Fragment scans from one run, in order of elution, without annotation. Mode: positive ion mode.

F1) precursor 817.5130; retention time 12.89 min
817.514[100], 591.498[70], 592.498[22], 105.069[11], 795.600[11], 815.520[11], 593.511[10], 587.554[8], 813.541[7], 313.276[7], 579.322[7], 101.072[6], 814.550[6], 579.279[6], 191.068[6], 815.644[6], 311.187[6], 531.472[5], 815.448[5], 115.113[5], 813.418[5], 81.035[5], 233.110[5], 594.500[5], 353.268[5], 95.084[5], 815.048[5], 482.318[5]

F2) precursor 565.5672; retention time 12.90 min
282.280[100], 565.569[97], 310.311[89], 281.296[24], 311.312[21], 309.328[19], 283.282[16], 299.305[15], 327.334[7], 300.310[7], 550.518[6], 312.320[4], 163.149[4], 284.289[4], 562.484[3], 563.253[3], 563.426[3], 324.324[3], 328.341[3], 337.155[3], 310.270[3], 562.523[3], 272.061[2], 311.274[2], 365.187[2], 310.099[2], 545.265[2], 563.313[2]

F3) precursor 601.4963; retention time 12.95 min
601.500[100], 599.329[12], 283.116[11], 345.239[9], 81.029[8], 243.170[8], 239.126[8], 323.257[8], 125.054[7], 599.528[7], 221.121[7], 321.243[7], 599.382[6], 217.095[6], 243.095[6], 235.092[6], 584.394[6], 345.159[5], 101.070[5], 174.991[5], 185.046[5], 218.086[5], 351.019[5], 558.035[5], 323.138[5], 450.286[5], 173.139[5], 583.533[5]

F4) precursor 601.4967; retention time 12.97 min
601.497[100], 345.243[30], 243.173[20], 281.082[14], 599.489[13], 125.058[11], 346.248[11], 237.110[9], 599.310[8], 207.105[7], 599.539[7], 599.364[6], 229.085[6], 197.117[6], 298.262[5], 194.090[5], 599.258[5], 205.085[5], 223.065[5], 165.093[4], 190.008[4], 223.096[4], 244.937[4], 255.122[4], 509.307[4], 303.145[4], 449.367[4], 112.082[4]

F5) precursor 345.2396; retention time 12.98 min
125.056[100], 243.174[97], 81.031[76], 345.244[60], 244.173[59], 343.173[40], 204.190[19], 261.185[19], 143.064[15], 160.968[14], 245.078[13], 218.162[13], 343.119[13], 123.084[12], 209.070[12], 275.697[11], 302.724[11], 82.944[10], 200.043[10], 91.058[10], 137.055[10], 107.086[10], 229.123[10], 291.228[10], 123.041[10], 139.073[10], 153.053[10], 237.105[10]

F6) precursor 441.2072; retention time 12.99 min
439.204[100], 123.040[71], 179.101[70], 137.056[68], 197.078[67], 237.107[65], 97.064[54], 367.193[54], 116.068[52], 438.262[45], 255.118[45], 295.159[44], 113.061[36], 379.202[35], 420.018[34], 149.089[32], 225.072[32], 251.122[30], 198.022[29], 221.119[28], 235.096[28], 243.048[28], 160.123[28], 369.800[28], 403.198[28], 399.356[27], 171.079[26], 269.088[26]

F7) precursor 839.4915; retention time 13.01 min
839.493[100], 583.248[39], 270.988[11], 837.471[9], 329.026[8], 617.519[7], 611.457[6], 584.267[6], 217.116[5], 835.569[5], 385.186[5], 587.537[5], 349.014[5], 836.242[5], 165.087[5], 325.160[5], 801.381[4], 207.102[4], 288.991[4], 281.119[4], 197.076[4], 362.280[4], 251.108[4], 160.952[4], 273.280[4], 645.302[4], 286.975[4], 211.093[4]

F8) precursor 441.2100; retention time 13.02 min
439.231[100], 441.211[76], 399.356[67], 137.057[53], 181.079[42], 211.092[40], 439.198[33], 193.084[32], 403.182[31], 123.043[30], 217.087[22], 197.081[20], 177.082[19], 281.129[19], 309.150[19], 109.061[18], 268.093[18], 107.082[18], 313.152[17], 183.079[17], 210.121[17], 124.045[17], 251.121[17], 145.100[16], 235.124[16], 237.109[16], 171.062[15], 293.134[15]

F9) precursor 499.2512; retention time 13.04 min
497.235[100], 123.041[60], 499.253[50], 151.073[33], 191.071[28], 311.143[27], 237.115[26], 251.126[25], 496.269[23], 345.116[22], 163.074[21], 153.088[20], 225.104[20], 475.152[19], 191.021[19], 181.086[19], 231.092[19], 177.090[18], 253.098[18], 187.076[17], 159.046[17], 256.119[17], 107.008[17], 429.045[17], 138.069[16], 168.077[16], 332.193[16], 279.156[16]

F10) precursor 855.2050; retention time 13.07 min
855.205[100], 372.102[9], 371.101[9], 356.071[7], 355.072[6], 223.061[5], 299.055[5], 266.998[5], 447.119[5], 357.064[4], 313.274[4], 359.027[4], 430.088[4], 373.099[4], 446.117[4], 282.050[3], 281.052[3], 285.015[3], 374.099[3], 361.026[3], 445.114[2], 226.043[2], 853.456[2], 167.053[2], 267.997[2], 207.036[2], 300.063[2], 448.110[2]

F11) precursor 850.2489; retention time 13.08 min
299.061[100], 371.103[90], 445.124[87], 355.070[66], 285.009[62], 266.997[47], 281.049[44], 359.027[42], 297.083[40], 149.045[35], 356.071[33], 372.100[32], 282.051[31], 373.097[31], 807.990[31], 429.084[27], 301.064[24], 225.041[22], 357.057[21], 360.028[21], 207.025[20], 431.081[19], 223.069[17], 286.006[16], 447.120[14], 551.498[14], 283.025[13], 265.019[13]

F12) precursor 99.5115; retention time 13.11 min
97.009[100], 88.002[36], 78.998[12], 93.001[11], 97.999[10], 89.000[4]

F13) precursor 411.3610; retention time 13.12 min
411.365[100], 83.085[20], 409.208[12], 109.063[12], 409.252[10], 345.236[7], 237.115[6], 369.135[6], 119.087[6], 177.090[6], 123.043[6], 97.063[5], 179.104[5], 209.078[5], 258.966[5], 149.130[4], 409.393[4], 327.277[4], 81.068[4], 356.157[4], 142.095[4], 205.192[4], 181.080[4], 157.098[4], 323.176[4], 227.143[3], 311.823[3], 139.152[3]

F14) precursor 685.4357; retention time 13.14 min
685.435[100], 683.327[6], 682.570[5], 261.148[5], 209.076[5], 124.051[4], 263.254[4], 311.144[4], 683.535[4], 137.057[4], 195.097[4], 197.989[4], 317.224[4], 347.257[4], 177.085[4], 682.521[4], 278.232[4], 325.159[4], 403.211[4], 179.106[4], 135.079[3], 295.152[3], 463.397[3], 116.080[3], 243.063[3], 153.053[3], 320.175[3], 330.145[3]

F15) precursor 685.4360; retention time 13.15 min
685.438[100], 683.548[10], 311.144[8], 123.041[6], 683.417[5], 235.126[5], 253.109[5], 329.152[5], 517.305[4], 682.570[4], 347.169[4], 105.955[4], 497.236[4], 203.107[3], 296.099[3], 89.060[3], 267.126[3], 271.114[3], 409.190[3], 683.777[3], 179.104[3], 183.061[3], 295.109[3], 491.298[3], 137.061[3], 317.007[3], 325.158[3], 98.064[3]

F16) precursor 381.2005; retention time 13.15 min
313.144[100], 215.034[35], 257.084[27], 123.039[20], 83.086[16], 271.100[16], 163.038[12], 177.087[11], 200.075[11], 345.172[11], 379.168[11], 273.101[11], 311.146[10], 379.240[10], 155.029[9], 314.149[9], 179.098[9], 379.128[9], 191.041[8], 209.075[8], 218.126[8], 321.190[8], 226.082[8], 333.202[8], 265.094[8], 189.053[7], 267.114[7], 339.346[7]

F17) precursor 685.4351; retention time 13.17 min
685.434[100], 683.568[14], 683.321[7], 123.042[7], 197.077[7], 683.431[7], 253.106[6], 683.497[6], 311.146[5], 353.177[5], 109.101[5], 682.882[5], 343.173[5], 387.140[5], 80.020[5], 215.789[5], 251.090[5], 682.137[5], 407.306[5], 648.374[5], 682.595[5], 326.131[5], 647.358[5], 573.372[4], 559.394[4], 580.470[4], 362.244[4], 384.161[4]

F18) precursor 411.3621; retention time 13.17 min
411.363[100], 409.225[75], 409.185[60], 409.384[41], 283.112[37], 181.082[32], 83.087[27], 84.087[27], 203.180[26], 259.241[26], 137.130[25], 256.105[25], 191.179[24], 209.078[20], 237.111[20], 239.091[20], 409.296[20], 109.067[19], 207.097[19], 345.263[19], 351.165[19], 96.922[19], 153.090[18], 209.112[17], 130.087[16], 161.135[16], 228.076[16], 309.196[16]

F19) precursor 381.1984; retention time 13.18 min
313.144[100], 379.172[31], 195.096[22], 123.041[20], 379.210[18], 314.149[12], 245.077[10], 253.092[9], 237.155[9], 150.068[9], 209.079[8], 201.053[7], 179.070[7], 179.105[7], 309.133[7], 165.050[6], 131.066[6], 183.065[6], 271.084[6], 197.108[6], 255.119[6], 227.078[5], 261.112[5], 246.838[5], 170.910[5], 233.148[5], 257.083[5], 272.104[5]

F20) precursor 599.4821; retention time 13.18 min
599.484[100], 597.329[17], 596.396[8], 229.086[7], 597.253[7], 597.528[6], 125.057[6], 596.608[6], 207.103[5], 263.128[5], 596.527[5], 251.121[5], 391.761[4], 82.932[4], 596.490[4], 237.021[4], 341.153[4], 346.239[4], 399.071[4], 351.174[3], 597.590[3], 112.990[3], 345.241[3], 367.209[3], 323.123[3], 337.233[3], 340.298[3], 466.208[3]

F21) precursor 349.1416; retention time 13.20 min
349.143[100], 291.155[8], 329.171[7], 293.136[5], 347.267[5], 243.074[5], 123.037[5], 123.080[5], 292.207[4], 233.120[4], 277.173[4], 245.085[4], 347.183[4], 290.148[4], 323.083[4], 237.103[4], 121.099[3], 133.104[3], 236.872[3], 247.131[3], 261.147[3], 132.983[3], 210.017[3], 261.109[3], 193.081[3], 81.029[3], 252.147[3], 261.177[3]

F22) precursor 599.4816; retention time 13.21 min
599.475[100], 597.317[30], 123.042[24], 237.111[16], 125.020[14], 138.069[13], 309.171[12], 265.104[11], 327.119[11], 243.176[11], 543.461[11], 187.132[10], 75.046[9], 94.073[9], 164.075[9], 238.898[9], 239.089[9], 153.050[9], 195.096[9], 337.096[9], 211.103[9], 313.160[9], 332.997[9], 596.298[8], 218.118[8], 349.156[8], 140.980[8], 227.067[8]

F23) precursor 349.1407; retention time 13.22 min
349.143[100], 347.245[14], 347.217[10], 85.064[10], 235.098[9], 139.111[8], 347.184[8], 308.083[7], 227.070[7], 163.147[7], 263.040[6], 335.096[5], 115.037[5], 125.060[5], 263.108[5], 245.178[5], 84.079[5], 175.908[5], 308.730[5], 317.028[5], 347.300[5], 286.133[5], 346.804[5], 135.040[4], 245.078[4], 293.136[4], 305.166[4], 347.091[4]

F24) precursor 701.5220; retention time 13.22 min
575.504[100], 701.529[97], 576.506[60], 683.516[15], 684.524[13], 313.275[12], 577.507[11], 699.581[8], 109.098[8], 575.425[7], 337.275[7], 699.499[7], 699.356[7], 282.095[7], 573.479[7], 385.186[6], 123.041[6], 135.116[6], 183.042[6], 371.250[6], 659.312[6], 350.165[6], 425.213[6], 125.096[5], 139.076[5], 699.669[5], 472.486[5], 121.099[5]

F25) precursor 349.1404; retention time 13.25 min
349.142[100], 123.041[8], 347.214[8], 347.175[6], 347.256[5], 347.133[4], 177.090[4], 263.162[3], 95.086[3], 127.080[3], 315.097[3], 258.086[3], 101.062[2], 131.973[2], 206.971[2], 291.150[2], 142.026[2], 292.156[2], 122.033[2], 143.069[2], 265.164[2], 157.978[2], 278.106[2], 113.063[2], 191.065[2], 304.020[2], 334.113[2], 277.099[2]

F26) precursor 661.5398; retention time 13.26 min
661.544[100], 331.260[47], 659.553[28], 137.062[14], 123.041[14], 123.079[13], 659.365[12], 659.512[12], 195.098[11], 211.096[11], 325.156[11], 590.510[10], 406.299[10], 374.281[10], 319.153[10], 383.164[10], 562.151[10], 161.091[9], 440.203[9], 155.100[9], 139.036[9], 658.531[9], 135.084[8], 402.312[8], 225.096[8], 499.248[8], 659.459[8], 133.103[8]

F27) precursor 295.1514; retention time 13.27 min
295.155[100], 123.043[53], 237.104[30], 179.066[28], 293.136[27], 223.093[21], 181.085[21], 185.056[19], 235.099[15], 153.092[12], 236.136[12], 254.111[12], 155.093[12], 132.000[12], 159.120[12], 180.090[11], 173.068[10], 90.977[10], 238.115[10], 248.159[9], 249.974[9], 208.067[9], 182.084[9], 177.089[8], 195.097[8], 240.082[8], 241.090[8], 161.094[7]

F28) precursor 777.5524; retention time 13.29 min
777.554[100], 521.302[55], 595.467[41], 281.046[36], 445.112[27], 497.318[27], 335.157[26], 775.452[24], 775.379[23], 775.574[23], 219.140[22], 596.478[22], 137.132[22], 337.147[22], 651.457[21], 774.514[21], 775.634[21], 371.097[20], 355.059[20], 223.062[19], 775.800[19], 671.510[19], 245.076[18], 774.623[18], 229.201[18], 775.678[18], 135.113[17], 226.954[17]

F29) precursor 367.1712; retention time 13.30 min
367.173[100], 365.194[31], 137.056[30], 365.155[30], 163.075[25], 223.093[23], 237.104[21], 305.165[20], 193.086[19], 179.103[17], 132.992[16], 138.066[15], 123.040[14], 189.007[14], 365.116[13], 221.119[13], 181.083[13], 205.117[12], 191.055[12], 229.192[12], 164.081[11], 179.072[11], 211.100[11], 321.198[11], 80.022[11], 80.949[11], 192.050[11], 234.106[11]

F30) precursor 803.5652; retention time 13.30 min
803.565[100], 521.303[11], 523.327[9], 801.446[6], 502.201[5], 801.068[5], 801.650[5], 745.479[4], 799.710[4], 256.951[4], 337.276[4], 292.160[4], 195.101[4], 97.062[3], 154.102[3], 233.171[3], 687.217[3], 339.156[3], 349.209[3], 427.190[3], 411.212[3], 791.528[3], 169.045[3], 629.575[3], 113.058[3], 199.092[3], 738.384[3], 799.468[3]

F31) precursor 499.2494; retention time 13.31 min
499.251[100], 497.275[89], 497.239[52], 253.101[40], 237.108[38], 251.131[35], 123.040[34], 338.147[31], 295.155[30], 197.083[27], 130.041[25], 259.095[25], 195.058[24], 267.125[24], 104.994[23], 289.137[23], 279.162[23], 209.080[22], 266.261[21], 272.159[21], 147.113[20], 250.005[20], 137.058[19], 169.088[19], 437.035[18], 496.267[18], 293.159[18], 349.232[18]

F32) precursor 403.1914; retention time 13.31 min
403.186[100], 401.191[81], 335.124[38], 197.085[29], 80.947[28], 94.037[26], 345.163[25], 361.234[24], 99.045[22], 85.066[21], 82.947[21], 101.076[21], 269.160[19], 276.084[19], 305.176[19], 230.035[18], 328.142[18], 239.097[17], 277.101[17], 342.133[16], 172.077[16], 392.988[16], 288.015[15], 86.067[14], 309.130[14], 137.054[14], 240.163[14], 97.062[13]

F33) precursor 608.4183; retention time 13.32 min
608.421[100], 349.138[10], 209.074[6], 235.135[5], 181.085[5], 283.121[4], 291.159[3], 310.309[3], 606.285[3], 305.179[3], 605.267[3], 312.167[3], 113.059[3], 281.095[3], 605.378[3], 237.148[3], 606.468[3], 592.534[3], 323.150[3], 605.326[3], 365.206[3], 252.159[3], 311.101[3], 379.178[2], 433.205[2], 207.138[2], 352.180[2], 373.123[2]

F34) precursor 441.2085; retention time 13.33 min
439.232[100], 197.075[58], 123.042[39], 295.143[31], 237.111[31], 311.155[26], 138.065[24], 179.063[23], 381.179[22], 252.135[21], 253.111[21], 269.103[18], 255.121[18], 192.067[17], 208.110[17], 193.027[16], 279.036[16], 242.029[16], 341.154[15], 193.096[14], 288.011[14], 351.191[14], 422.218[14], 367.179[14], 241.128[14], 251.129[14], 313.175[14], 195.102[13]

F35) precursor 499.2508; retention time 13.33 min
499.253[100], 497.232[81], 259.093[49], 137.058[45], 181.087[32], 497.284[32], 237.102[31], 123.041[30], 209.085[22], 295.059[22], 439.259[22], 263.126[21], 251.131[21], 255.126[21], 233.014[20], 253.115[20], 313.161[20], 395.265[20], 291.149[19], 160.044[18], 354.429[17], 175.019[17], 196.962[17], 475.398[17], 147.037[16], 277.109[16], 496.279[16], 116.064[16]

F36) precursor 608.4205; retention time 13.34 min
608.420[100], 349.139[5], 605.479[3], 197.078[2], 313.272[2], 338.098[2], 605.433[2], 123.040[2], 605.314[2], 606.326[2], 279.118[1], 565.421[1], 181.043[1], 225.074[1], 221.127[1], 121.070[1], 419.235[1], 540.982[1], 223.096[1], 277.149[1], 115.111[1], 605.264[1], 274.131[1], 346.255[1], 116.075[1], 249.153[1], 279.221[1], 569.243[1]

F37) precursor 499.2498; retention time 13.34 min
499.251[100], 497.230[31], 237.111[20], 123.042[18], 309.167[15], 496.250[15], 259.097[14], 271.120[13], 193.077[11], 497.367[11], 369.198[11], 327.133[10], 496.383[10], 121.026[9], 197.081[9], 196.109[9], 255.117[9], 305.139[9], 277.152[9], 177.165[8], 455.866[8], 149.053[8], 181.128[8], 195.096[8], 136.047[8], 209.074[8], 221.081[8], 252.923[8]

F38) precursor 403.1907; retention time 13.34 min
403.193[100], 335.127[62], 401.179[57], 123.041[26], 401.154[26], 343.199[24], 271.116[22], 211.095[20], 386.276[20], 345.216[19], 351.219[18], 386.353[17], 201.051[16], 315.979[16], 193.087[15], 334.123[14], 197.072[13], 258.021[13], 351.249[13], 209.080[13], 336.122[13], 317.998[13], 161.129[12], 401.278[12], 189.054[11], 317.121[11], 347.148[11], 154.895[11]

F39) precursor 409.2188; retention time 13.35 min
409.215[100], 407.209[53], 407.239[50], 407.184[40], 123.040[32], 207.097[32], 213.052[32], 223.089[31], 109.063[28], 407.275[26], 243.066[25], 181.086[23], 209.079[23], 162.054[22], 270.132[21], 349.200[21], 353.773[21], 332.196[20], 333.124[20], 269.063[20], 79.049[19], 367.948[19], 117.072[18], 350.185[18], 111.115[18], 133.108[18], 135.038[17], 349.153[17]

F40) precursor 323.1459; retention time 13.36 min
323.147[100], 281.078[23], 271.102[12], 321.205[11], 297.107[11], 243.066[10], 259.101[9], 241.047[9], 321.127[8], 253.083[8], 227.073[8], 299.096[8], 255.069[7], 321.158[7], 185.057[7], 251.097[7], 269.083[7], 217.046[6], 213.053[6], 220.070[6], 311.118[6], 225.055[6], 261.889[5], 285.117[5], 112.085[5], 308.094[5], 231.068[5], 289.293[5]

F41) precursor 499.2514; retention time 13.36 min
497.241[100], 259.091[53], 267.114[51], 193.084[42], 123.040[41], 125.008[29], 414.215[27], 180.076[26], 249.110[26], 293.181[25], 297.143[25], 253.114[24], 97.102[23], 183.059[23], 197.080[23], 253.150[23], 487.737[23], 163.075[23], 497.318[23], 183.031[22], 381.209[22], 497.674[22], 136.053[21], 181.088[21], 235.122[21], 469.324[21], 126.024[20], 301.029[20]

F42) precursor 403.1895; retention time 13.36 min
123.041[100], 335.124[77], 401.172[67], 239.088[43], 237.115[42], 275.168[31], 362.980[31], 401.284[31], 336.127[30], 365.098[29], 80.024[27], 401.258[26], 269.116[26], 199.237[25], 95.084[24], 138.063[24], 165.050[23], 181.085[23], 189.056[23], 197.075[23], 219.096[22], 254.978[22], 203.019[21], 243.096[20], 248.097[20], 256.135[20], 307.164[20], 369.171[20]

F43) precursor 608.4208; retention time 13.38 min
608.414[100], 349.142[34], 350.139[24], 283.111[23], 605.399[15], 330.159[14], 209.073[14], 338.101[14], 605.269[13], 325.158[13], 353.156[12], 605.476[12], 231.068[11], 292.190[11], 123.040[10], 357.039[10], 605.359[10], 223.094[10], 447.393[10], 606.343[10], 367.175[10], 439.228[10], 510.515[10], 163.075[9], 249.112[9], 345.243[9], 539.278[9], 151.146[9]

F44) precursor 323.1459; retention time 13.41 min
323.148[100], 281.078[32], 282.081[18], 321.167[12], 239.067[7], 237.108[7], 321.207[6], 311.125[6], 297.109[6], 207.063[6], 191.070[5], 321.239[5], 299.103[5], 271.095[5], 243.881[5], 211.069[5], 261.894[5], 294.077[4], 213.052[4], 253.086[4], 265.096[4], 285.104[4], 259.092[3], 135.062[3], 168.056[3], 193.086[3], 217.056[3], 192.060[3]

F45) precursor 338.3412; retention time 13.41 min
338.336[100], 321.318[38], 95.086[36], 303.307[32], 125.095[25], 114.089[24], 100.075[23], 279.119[21], 208.970[20], 137.132[20], 226.219[18], 308.087[18], 296.142[17], 319.118[17], 323.282[17], 94.077[16], 121.102[15], 321.285[15], 303.154[14], 275.166[13], 97.099[13], 168.181[13], 319.155[13], 121.060[12], 180.084[12], 268.263[12], 311.083[12], 323.143[12]

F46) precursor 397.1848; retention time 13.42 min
397.187[100], 395.199[60], 209.078[45], 395.240[27], 223.096[27], 161.135[22], 114.074[17], 321.174[17], 135.119[17], 138.059[17], 191.110[17], 269.151[17], 307.122[16], 333.764[15], 163.097[15], 263.132[15], 158.966[14], 285.060[14], 155.091[14], 216.999[14], 394.207[14], 304.977[14], 339.139[14], 267.116[13], 213.048[13], 220.104[13], 123.045[12], 124.078[12]

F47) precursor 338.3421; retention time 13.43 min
338.342[100], 193.084[29], 321.314[28], 170.153[23], 100.074[23], 336.222[23], 268.260[18], 209.079[18], 263.158[18], 128.105[16], 165.050[15], 322.339[14], 109.103[14], 223.130[13], 97.103[13], 292.163[12], 318.323[12], 282.266[11], 81.068[11], 107.079[11], 315.273[10], 336.187[10], 189.046[10], 121.078[9], 156.136[9], 212.197[9], 123.039[9], 125.021[9]

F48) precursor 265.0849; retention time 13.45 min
265.084[100], 263.173[18], 128.063[18], 258.884[16], 153.057[15], 116.052[14], 134.059[14], 136.063[12], 263.086[12], 237.271[9], 123.041[8], 239.154[7]

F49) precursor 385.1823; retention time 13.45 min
385.181[100], 383.167[47], 137.056[34], 255.123[32], 383.209[25], 327.166[22], 123.042[20], 237.109[18], 345.242[16], 256.128[15], 197.074[12], 253.106[11], 238.114[11], 179.069[10], 223.095[10], 137.092[9], 329.153[8], 214.056[8], 225.075[8], 116.068[8], 285.102[8], 139.033[7], 148.039[7], 183.062[7], 82.944[7], 181.081[7], 319.008[7], 347.173[7]

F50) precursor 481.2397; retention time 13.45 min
251.068[100], 481.246[49], 479.262[43], 223.096[25], 479.214[23], 205.090[21], 123.039[19], 363.182[19], 237.104[17], 252.067[17], 269.081[17], 394.098[16], 163.072[15], 153.092[15], 179.069[14], 365.199[12], 156.994[12], 262.154[11], 247.242[11], 299.196[11], 309.126[11], 478.301[11], 479.336[11], 177.093[10], 209.072[10], 233.107[10], 240.913[10], 149.052[10]

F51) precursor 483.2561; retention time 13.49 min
483.260[100], 481.246[76], 253.145[41], 296.148[28], 440.333[27], 123.041[26], 195.098[26], 225.073[24], 177.087[24], 295.147[23], 236.124[22], 123.084[21], 205.093[21], 283.118[21], 407.200[20], 200.199[18], 409.272[18], 237.115[18], 125.016[18], 231.127[17], 223.165[16], 239.128[16], 480.224[16], 261.147[16], 299.060[16], 187.035[15], 251.170[15], 289.112[15]

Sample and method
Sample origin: Citrus sinensis
Mass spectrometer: maXis 4G
Study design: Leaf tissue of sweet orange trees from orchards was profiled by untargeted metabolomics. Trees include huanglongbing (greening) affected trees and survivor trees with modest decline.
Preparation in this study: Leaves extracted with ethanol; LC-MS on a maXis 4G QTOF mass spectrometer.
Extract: ethanol
Material: leaf
Method: maXis 4G LC-MS
Data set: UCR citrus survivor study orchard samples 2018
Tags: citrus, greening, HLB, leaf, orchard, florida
